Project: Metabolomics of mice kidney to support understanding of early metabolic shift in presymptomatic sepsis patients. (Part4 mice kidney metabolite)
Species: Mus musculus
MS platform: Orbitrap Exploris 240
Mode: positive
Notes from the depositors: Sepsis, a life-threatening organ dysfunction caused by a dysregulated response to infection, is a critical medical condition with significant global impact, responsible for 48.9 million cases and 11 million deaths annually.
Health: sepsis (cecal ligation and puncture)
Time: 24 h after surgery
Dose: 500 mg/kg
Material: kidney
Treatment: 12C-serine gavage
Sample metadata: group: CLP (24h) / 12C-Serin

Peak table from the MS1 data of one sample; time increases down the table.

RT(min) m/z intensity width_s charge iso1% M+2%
4.97 176.092 4.3e5 2 - - -
4.97 258.163 4.0e5 3 - - -
4.97 258.174 3.8e5 3 - - -
4.97 246.134 3.1e5 6 1 10 -
4.97 301.134 2.7e5 2 1 19 -
4.98 350.732 3.6e5 3 - - -
4.98 445.241 3.1e5 3 3 61 -
4.98 432.257 2.6e5 3 - - -
4.99 239.103 1.8e6 3 - - -
4.99 385.129 1.1e6 3 - - -
4.99 417.246 5.6e5 3 - - -
4.99 478.108 3.2e5 3 - - -
4.99 330.187 3.0e5 3 2 27 -
5.00 244.129 1.4e6 3 1 11 -
5.00 225.121 9.1e5 3 - - -
5.00 467.267 5.5e5 3 2 54 -
5.00 380.227 4.4e5 3 - - -
5.00 246.206 3.5e5 3 - - -
5.00 425.215 3.5e5 3 - - -
5.00 227.103 2.7e5 3 - - -
5.00 291.119 2.6e5 3 - - -
5.00 562.674 2.6e5 3 3 110 -
5.00 266.111 2.5e5 3 - - -
5.00 405.228 2.5e5 3 - - -
5.02 222.112 9.4e5 13 - - -
5.02 322.215 5.6e5 3 - - -
5.02 263.124 4.8e5 3 - - -
5.02 328.696 4.3e5 3 2 32 -
5.02 246.145 3.8e5 4 - - -
5.02 402.247 2.4e5 3 - - -
5.03 436.272 1.9e6 3 2 40 -
5.03 340.198 6.4e5 3 1 20 -
5.03 437.251 4.1e5 3 - - -
5.03 466.241 3.7e5 3 - - -
5.03 155.081 3.6e5 3 - - -
5.03 406.746 3.5e5 3 - - -
5.03 271.500 2.9e5 3 - - -
5.03 397.711 2.7e5 3 - - -
5.04 471.220 1.8e6 3 1 23 -
5.04 326.182 1.1e6 3 - - -
5.04 359.265 1.0e6 3 - - -
5.04 632.842 7.9e5 3 2 82 -
5.04 317.182 7.4e5 3 1 13 -
5.04 257.113 7.0e5 3 - - -
5.04 517.262 3.0e5 3 - - -
5.04 446.273 2.8e5 3 - - -
5.04 283.126 2.6e5 3 - - -
5.05 515.192 1.4e6 3 1 21 -
5.05 459.293 1.1e6 3 - - -
5.05 575.125 9.5e5 3 1 25 -
5.05 187.108 6.4e5 3 - - -
5.05 369.013 4.0e5 3 - - -
5.05 398.203 3.1e5 2 - - -
5.05 153.066 2.9e5 3 - - -
5.05 551.208 2.8e5 3 - - -
5.05 599.091 2.7e5 4 - - -
5.06 307.044 1.3e6 5 1 13 7
5.06 388.256 6.8e5 3 1 16 -
5.06 138.043 6.7e5 3 - - -
5.06 349.191 4.2e5 2 - - -
5.06 409.220 4.0e5 3 - - -
5.07 485.199 1.0e6 3 - - -
5.07 442.769 9.7e5 3 1 18 -
5.07 147.076 5.6e5 3 - - -
5.07 375.235 5.4e5 3 - - -
5.07 478.288 5.4e5 3 2 57 -
5.07 542.257 4.7e5 2 - - -
5.07 501.267 4.2e5 3 1 27 -
5.07 258.145 3.7e5 4 - - -
5.07 502.785 3.6e5 2 2 60 -
5.07 260.124 3.5e5 3 - - -
5.07 336.724 3.4e5 2 - - -
5.07 419.214 2.8e5 3 - - -
5.07 416.005 2.5e5 3 - - -
5.08 274.176 1.7e6 3 1 9 -
5.08 201.123 1.6e6 3 - - -
5.08 345.225 1.4e6 3 1 14 -
5.08 307.122 1.4e6 3 1 17 -
5.08 388.154 8.1e5 3 - - -
5.08 515.793 5.8e5 3 2 43 -
5.08 316.187 5.3e5 3 - - -
5.08 199.144 5.0e5 3 - - -
5.08 479.256 4.6e5 2 2 42 -
5.08 296.158 2.9e5 3 - - -
5.09 223.118 8.5e5 15 1 11 -
5.09 225.645 4.9e5 3 - - -
5.10 359.265 9.4e5 3 1 20 -
5.10 269.113 9.4e5 3 - - -
5.10 303.166 8.2e5 3 - - -
5.10 374.240 6.3e5 3 - - -
5.10 422.256 3.8e5 2 - - -
5.10 222.079 3.5e5 3 - - -
5.10 482.612 2.6e5 3 3 92 -
5.10 325.148 2.5e5 3 - - -
5.10 399.923 2.4e5 3 - - -
5.12 428.287 1.7e6 3 1 21 -
5.12 284.099 1.3e6 3 1 11 -
5.12 152.057 1.1e6 3 - - -
5.12 331.234 7.3e5 3 1 16 -
5.12 435.740 4.1e5 3 - - -
5.12 306.081 3.9e5 3 - - -
5.12 374.204 3.8e5 3 1 24 -
5.12 488.235 3.7e5 3 - - -
5.12 211.105 3.0e5 3 - - -
5.12 326.182 2.5e5 3 - - -
5.13 331.198 8.1e5 3 - - -
5.13 290.171 7.0e5 3 - - -
5.13 332.182 6.3e5 3 - - -
5.13 342.127 5.0e5 3 - - -
5.13 302.135 4.6e5 3 - - -
5.13 284.124 4.5e5 3 - - -
5.13 508.288 4.4e5 3 - - -
5.13 320.145 2.6e5 3 - - -
5.13 271.075 2.5e5 4 - - -
5.14 225.121 1.3e6 3 1 9 -
5.14 529.309 9.1e5 3 1 22 -
5.14 405.271 7.4e5 3 - - -
5.14 430.229 4.9e5 3 - - -
5.14 478.244 4.6e5 3 - - -
5.14 207.080 4.3e5 3 - - -
5.14 486.262 4.0e5 3 2 37 -
5.14 87.100 3.2e5 3 - - -
5.14 647.679 3.1e5 3 3 92 -
5.14 486.011 3.1e5 3 2 58 -
5.14 265.158 2.7e5 3 - - -
5.15 280.129 2.0e6 3 1 13 -
5.15 246.145 1.7e6 3 - - -
5.15 89.060 1.5e6 3 - - -
5.15 349.549 5.9e5 3 3 47 -
5.15 529.825 5.5e5 3 2 38 -
5.15 173.078 4.9e5 3 - - -
5.15 523.820 4.0e5 3 2 62 -
5.15 429.210 3.3e5 3 - - -
5.15 133.086 3.1e5 3 - - -
5.15 239.103 3.1e5 3 - - -
5.15 286.176 2.9e5 3 - - -
5.15 268.127 2.9e5 3 - - -
5.15 168.123 2.6e5 3 - - -
5.16 346.091 1.2e6 3 - - -
5.16 241.118 1.2e6 3 - - -
5.16 258.145 9.1e5 3 - - -
5.16 240.134 7.8e5 3 - - -
5.16 245.113 7.8e5 3 - - -
5.16 409.220 7.4e5 3 - - -
5.16 296.124 7.2e5 3 - - -
5.16 353.553 4.4e5 3 3 59 -
5.16 317.218 4.1e5 3 - - -
5.16 265.182 4.0e5 3 - - -
5.16 388.256 3.1e5 3 - - -
5.16 318.166 2.9e5 3 - - -
5.16 361.208 2.8e5 3 - - -
5.17 495.249 2.7e5 3 - - -
5.17 381.213 2.5e5 3 - - -
5.18 275.075 1.6e6 3 1 10 -
5.18 292.169 1.2e6 3 - - -
5.18 90.055 1.1e6 3 - - -
5.18 159.028 6.6e5 3 - - -
5.18 114.055 6.0e5 3 - - -
5.18 293.113 5.8e5 3 - - -
5.18 276.155 4.9e5 3 - - -
5.18 215.660 4.1e5 5 - - -
5.18 203.103 3.8e5 3 - - -
5.18 291.049 3.8e5 3 - - -
5.18 253.093 3.6e5 3 - - -
5.18 430.315 3.3e5 4 1 16 -
5.18 274.140 3.3e5 3 - - -
5.18 298.138 2.8e5 5 - - -
5.18 347.193 2.6e5 4 - - -
5.19 243.183 7.7e5 3 2 33 -
5.19 460.277 7.2e5 3 1 21 -
5.19 345.213 4.5e5 3 - - -
5.19 430.278 3.9e5 3 - - -
5.19 485.359 3.7e5 3 - - -
5.19 182.081 3.1e5 3 - - -
5.19 467.225 2.8e5 3 - - -
5.19 236.128 2.6e5 9 1 17 -
5.21 400.201 1.8e6 3 2 39 -
5.21 387.272 8.3e5 3 1 19 -
5.21 99.044 7.0e5 3 - - -
5.21 444.293 6.7e5 3 - - -
5.21 287.171 5.3e5 3 - - -
5.21 375.188 4.0e5 3 - - -
5.21 573.336 3.6e5 3 - - -
5.21 342.219 3.6e5 3 2 21 -
5.21 452.617 3.4e5 3 - - -
5.21 435.762 2.7e5 3 2 51 -
5.21 361.245 2.7e5 4 - - -
5.21 308.159 2.5e5 3 - - -
5.22 244.191 6.6e5 3 - - -
5.22 318.185 3.2e5 3 - - -
5.23 486.304 1.8e6 3 - - -
5.23 243.655 1.1e6 3 2 22 -
5.23 208.133 1.1e6 5 1 12 -
5.23 272.172 5.1e5 3 - - -
5.23 644.300 3.9e5 2 - - -
5.23 423.260 2.9e5 3 - - -
5.24 211.105 1.8e6 3 1 8 -
5.24 389.251 7.0e5 3 1 16 -
5.24 331.234 4.7e5 3 - - -
5.24 416.262 2.4e5 3 - - -
